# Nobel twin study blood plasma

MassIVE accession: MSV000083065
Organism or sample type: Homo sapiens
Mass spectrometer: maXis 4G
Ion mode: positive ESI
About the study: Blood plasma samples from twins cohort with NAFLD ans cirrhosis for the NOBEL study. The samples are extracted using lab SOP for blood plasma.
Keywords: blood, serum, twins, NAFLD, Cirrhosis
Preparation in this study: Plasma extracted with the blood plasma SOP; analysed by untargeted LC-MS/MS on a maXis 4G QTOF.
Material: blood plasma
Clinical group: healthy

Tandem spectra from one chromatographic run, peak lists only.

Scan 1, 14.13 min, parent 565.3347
strong (>30%): 565.333
medium (5-30%): 310.310 282.280
weak (<5%): 557.312 328.349 309.322 299.301 287.114 283.280 281.294

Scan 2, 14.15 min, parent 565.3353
strong (>30%): 565.335
medium (5-30%): 310.309 282.280
weak (<5%): 563.389 563.339 327.334 311.312 309.327 283.281 281.297

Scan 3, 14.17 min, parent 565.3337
strong (>30%): 565.335
medium (5-30%): 311.318 310.309 282.278
weak (<5%): 562.414 327.341 309.324 299.303 271.147 237.121

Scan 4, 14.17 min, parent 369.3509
strong (>30%): 369.354 367.335 109.103
medium (5-30%): 367.179 239.128 215.184 184.073 161.136 146.102 131.088

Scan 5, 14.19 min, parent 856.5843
strong (>30%): 856.578 673.520 184.074 146.984
medium (5-30%): 854.567 853.447 852.971 834.603 237.120 86.099

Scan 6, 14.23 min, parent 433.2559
strong (>30%): 433.257
medium (5-30%): 431.261 431.230 184.077
weak (<5%): 431.349 343.135 287.213 221.950 181.090 141.084

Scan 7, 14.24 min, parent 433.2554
strong (>30%): 433.258
medium (5-30%): 431.241 431.176 341.166 264.278 222.118 213.043 183.064 163.111 107.086

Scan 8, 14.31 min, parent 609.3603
strong (>30%): 609.360
weak (<5%): 607.599 607.406 523.387 459.178 369.373 310.102 270.998 155.030 101.069

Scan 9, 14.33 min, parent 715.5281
strong (>30%): 715.526 335.219 184.074
medium (5-30%): 713.386 575.500 369.354 333.204 331.203 123.041 121.102

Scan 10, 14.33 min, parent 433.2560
strong (>30%): 433.256
medium (5-30%): 431.349 329.132 256.197 251.126 220.090 184.069 157.089 82.940 80.948

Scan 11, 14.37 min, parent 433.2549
strong (>30%): 433.257
medium (5-30%): 431.194 392.718 261.111 251.123 186.989 181.079 132.099 123.042 115.073

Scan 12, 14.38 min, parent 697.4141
strong (>30%): 697.414 184.074
medium (5-30%): 124.999
weak (<5%): 384.339 383.333 86.097

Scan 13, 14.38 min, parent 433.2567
strong (>30%): 433.254
medium (5-30%): 431.283 375.188 291.171 184.075 174.991 118.091 79.054
weak (<5%): 163.015 127.072

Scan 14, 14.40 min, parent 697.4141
strong (>30%): 697.417 184.074
weak (<5%): 125.000

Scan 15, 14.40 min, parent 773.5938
strong (>30%): 184.074
medium (5-30%): 773.589 770.604 769.595 185.078 124.999
weak (<5%): 771.609 186.080

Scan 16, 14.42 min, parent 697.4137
strong (>30%): 697.413 184.074
medium (5-30%): 125.000
weak (<5%): 369.350

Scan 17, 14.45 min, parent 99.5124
strong (>30%): 97.009 88.004
medium (5-30%): 98.009 79.001
weak (<5%): 92.944

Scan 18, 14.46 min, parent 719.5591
strong (>30%): 719.556 717.547 184.074
medium (5-30%): 666.473 542.490 369.350 361.273 335.218 234.138 146.982

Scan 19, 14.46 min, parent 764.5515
strong (>30%): 184.074
medium (5-30%): 185.077 125.000
weak (<5%): 764.550 761.592 760.584 86.097

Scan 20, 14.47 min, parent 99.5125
strong (>30%): 98.010 97.010 88.004
medium (5-30%): 80.940

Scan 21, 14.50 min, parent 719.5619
strong (>30%): 719.556 717.552 184.074
medium (5-30%): 716.534 666.489 575.504 542.492 335.215 333.203 146.980

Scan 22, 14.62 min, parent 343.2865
strong (>30%): 264.272 184.074
medium (5-30%): 341.266 265.268 185.076 124.999 85.101
weak (<5%): 301.025 256.268 139.145

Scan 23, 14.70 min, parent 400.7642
strong (>30%): 389.257 380.251 184.073
medium (5-30%): 390.257 389.759 381.250 380.753 371.246 295.157 294.159

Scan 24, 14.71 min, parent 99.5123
strong (>30%): 97.010 88.004
medium (5-30%): 98.007 89.002 78.999
weak (<5%): 93.002 83.997 79.996

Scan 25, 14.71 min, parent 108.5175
strong (>30%): 106.015 98.012 97.009 88.004
medium (5-30%): 100.014 98.998 93.002 89.006 87.007
weak (<5%): 105.005

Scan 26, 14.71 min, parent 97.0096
strong (>30%): 97.010 88.005
medium (5-30%): 87.005 84.945 78.998

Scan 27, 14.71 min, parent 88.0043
strong (>30%): 88.004
medium (5-30%): 78.999 74.998
weak (<5%): 79.088 76.934

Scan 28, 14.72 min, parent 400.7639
strong (>30%): 389.256 380.252 371.245 184.073
medium (5-30%): 390.756 390.254 389.759 381.251 380.753 294.159

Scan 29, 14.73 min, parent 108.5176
strong (>30%): 106.015 98.013 97.010 88.004
medium (5-30%): 107.016 96.012 89.008 87.005
weak (<5%): 87.937 79.998

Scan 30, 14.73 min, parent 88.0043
strong (>30%): 88.004
medium (5-30%): 84.001 83.873 78.999 76.935

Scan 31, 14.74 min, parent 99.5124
strong (>30%): 97.010 88.004
medium (5-30%): 98.007 89.003 78.999
weak (<5%): 93.003 87.004 83.998 79.997

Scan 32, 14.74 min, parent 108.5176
strong (>30%): 98.014 97.009 96.010 88.004 87.004
medium (5-30%): 106.015 105.016 99.951 94.011 79.000

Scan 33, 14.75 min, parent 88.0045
strong (>30%): 88.006 84.004 79.997 77.999
medium (5-30%): 78.998

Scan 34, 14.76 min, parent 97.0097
strong (>30%): 87.004 85.007
medium (5-30%): 97.012 95.010 92.951 86.005 82.996 78.995 78.000 76.015

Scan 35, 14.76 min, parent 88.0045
strong (>30%): 88.004 86.005 80.942 78.999 74.996

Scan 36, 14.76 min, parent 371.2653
strong (>30%): 371.267
medium (5-30%): 362.264 325.883 264.268 261.155 198.966 180.961 162.947 138.099 95.085

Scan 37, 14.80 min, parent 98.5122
strong (>30%): 97.010 96.009 87.004
medium (5-30%): 95.011 88.005 77.999
weak (<5%): 88.023 86.006 82.998 78.999

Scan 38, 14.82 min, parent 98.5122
strong (>30%): 96.010 87.004
medium (5-30%): 97.009 88.005 77.999
weak (<5%): 82.997 78.999

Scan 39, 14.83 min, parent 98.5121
strong (>30%): 96.010 87.004
medium (5-30%): 97.009 88.004 77.999
weak (<5%): 90.946 86.007 82.997

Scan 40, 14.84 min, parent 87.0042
strong (>30%): 87.004
medium (5-30%): 83.998 82.997 78.998

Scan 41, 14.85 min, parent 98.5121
strong (>30%): 96.010 87.004
medium (5-30%): 97.010 77.999
weak (<5%): 88.004 86.006 82.996

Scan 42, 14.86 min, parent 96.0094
strong (>30%): 86.007
medium (5-30%): 94.012 93.019 87.006 83.997 81.035 78.001 76.001

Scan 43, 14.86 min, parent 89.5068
strong (>30%): 87.004
medium (5-30%): 77.999
weak (<5%): 86.007 82.996

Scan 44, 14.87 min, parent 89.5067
strong (>30%): 87.004
medium (5-30%): 77.999
weak (<5%): 86.006 82.997

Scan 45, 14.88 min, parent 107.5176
strong (>30%): 96.008 95.011 87.004 86.006 77.999 77.002
medium (5-30%): 98.015 93.021 90.903 88.930

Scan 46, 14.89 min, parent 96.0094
strong (>30%): 96.009 87.005
medium (5-30%): 94.013 93.019 90.949 88.002 86.025 86.006 78.000
weak (<5%): 85.006

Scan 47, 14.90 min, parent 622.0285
strong (>30%): 622.029
medium (5-30%): 558.012 540.008 477.992 475.986 351.959 331.956 289.944 269.939 247.932

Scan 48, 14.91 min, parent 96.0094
strong (>30%): 96.008 87.004 86.007
medium (5-30%): 94.011 93.015 93.000 84.022 82.994 81.032 77.001

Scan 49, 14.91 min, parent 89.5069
strong (>30%): 87.004
medium (5-30%): 82.996 77.999
weak (<5%): 88.005 86.008

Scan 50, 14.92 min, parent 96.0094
strong (>30%): 87.004 86.006
medium (5-30%): 96.010 93.018 93.003 88.953 85.008 77.998

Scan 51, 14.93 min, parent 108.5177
strong (>30%): 96.009 87.004
medium (5-30%): 105.015 86.006 77.999
weak (<5%): 99.013 98.014 95.011 82.996

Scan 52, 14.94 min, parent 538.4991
strong (>30%): 507.499 498.490
medium (5-30%): 508.011 484.176 475.117 395.486 344.239 321.737 307.779 274.819

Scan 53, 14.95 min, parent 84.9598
strong (>30%): 84.961 82.997
medium (5-30%): 80.938 78.001

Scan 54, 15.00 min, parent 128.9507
strong (>30%): 128.951 118.968 113.963 90.902 89.941
medium (5-30%): 111.966 108.959 88.931 86.962 82.068
